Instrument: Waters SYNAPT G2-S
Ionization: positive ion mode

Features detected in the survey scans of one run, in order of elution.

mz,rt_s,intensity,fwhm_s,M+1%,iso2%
208.914,1310,3.6e2,28,-,-
278.897,1310,3.6e2,64,-,-
320.851,1310,3.5e2,40,-,-
235.167,1310,2.9e2,48,-,-
259.878,1310,2.8e2,33,-,-
404.809,1310,2.4e2,81,-,-
328.876,1315,5.6e2,100,-,-
329.837,1315,5.5e2,40,-,-
362.823,1315,5.0e2,100,-,-
336.864,1315,4.6e2,61,-,-
332.849,1315,4.5e2,48,-,-
467.791,1315,4.4e2,96,-,-
330.907,1315,3.1e2,48,-,-
338.858,1315,2.9e2,31,-,-
322.884,1315,2.9e2,36,-,-
247.880,1315,2.9e2,53,-,-
263.865,1315,2.7e2,25,-,-
227.880,1315,2.4e2,40,-,-
269.917,1315,2.1e2,33,-,-
335.862,1318,1.2e3,112,-,-
310.867,1318,8.6e2,48,-,-
386.843,1318,6.1e2,40,-,-
345.856,1318,5.0e2,81,-,-
217.857,1318,4.4e2,36,-,-
343.829,1318,3.6e2,25,-,-
386.802,1318,3.3e2,20,-,-
302.854,1318,3.2e2,97,-,-
248.881,1318,3.1e2,59,-,-
459.801,1318,2.6e2,43,-,-
449.780,1318,2.6e2,51,-,-
459.768,1318,2.5e2,40,-,-
341.836,1323,5.6e2,112,-,-
429.238,1323,5.3e2,76,-,-
342.838,1323,4.8e2,72,-,-
314.882,1323,4.5e2,81,-,-
391.807,1323,4.4e2,112,-,-
425.793,1323,3.8e2,64,-,-
319.847,1323,3.3e2,28,-,-
451.747,1323,3.0e2,33,-,-
410.786,1323,2.7e2,23,-,-
276.923,1323,2.6e2,20,-,-
371.803,1323,2.5e2,44,-,-
506.759,1323,2.1e2,40,-,-
383.847,1323,2.1e2,25,-,-
241.883,1326,7.0e2,71,-,-
407.786,1326,4.7e2,25,-,-
397.832,1326,4.4e2,160,-,-
305.866,1326,3.5e2,40,-,-
412.792,1326,3.1e2,20,-,-
208.910,1326,3.0e2,36,-,-
217.105,1326,2.9e2,36,-,-
312.839,1326,2.9e2,28,-,-
195.911,1330,2.4e3,76,-,-
269.877,1330,6.2e2,36,-,-
325.835,1330,6.0e2,81,-,-
387.807,1330,5.8e2,40,-,-
242.881,1330,5.0e2,48,-,-
178.909,1330,5.0e2,40,-,-
297.873,1330,4.8e2,48,-,-
393.825,1330,4.0e2,48,-,-
332.948,1330,4.0e2,44,-,-
337.866,1330,3.9e2,31,-,-
283.888,1330,2.3e2,40,-,-
226.900,1335,6.7e2,105,-,-
437.820,1335,6.3e2,84,-,-
368.832,1335,4.8e2,36,-,-
230.885,1335,3.8e2,31,-,-
486.757,1335,3.5e2,96,-,-
284.878,1335,2.9e2,53,-,-
276.891,1335,2.7e2,41,-,-
333.864,1335,2.6e2,33,-,-
296.903,1338,5.5e2,81,-,-
389.808,1338,5.5e2,59,-,-
244.913,1338,4.6e2,33,-,-
219.861,1338,3.5e2,49,-,-
251.869,1338,3.4e2,49,-,-
310.855,1338,3.1e2,40,-,-
410.823,1338,2.6e2,36,-,-
291.864,1338,2.6e2,28,-,-
262.861,1343,1.3e3,63,-,-
275.891,1343,7.4e2,68,-,-
218.936,1343,5.6e2,48,-,-
260.886,1343,5.0e2,40,-,-
552.747,1343,4.4e2,148,-,-
227.882,1343,4.1e2,25,-,-
391.815,1343,4.1e2,48,-,-
309.938,1343,3.6e2,56,-,-
308.856,1343,3.5e2,48,-,-
280.910,1343,3.3e2,40,-,-
302.079,1343,2.9e2,51,-,-
400.837,1343,2.7e2,40,-,-
248.890,1343,2.5e2,31,-,-
215.902,1343,2.4e2,28,-,-
457.803,1343,2.1e2,41,-,-
270.914,1346,6.9e2,117,-,-
259.882,1346,5.7e2,135,-,-
370.836,1346,5.6e2,51,-,-
188.936,1346,4.0e2,92,-,-
235.875,1346,3.5e2,51,-,-
210.934,1346,3.4e2,23,-,-
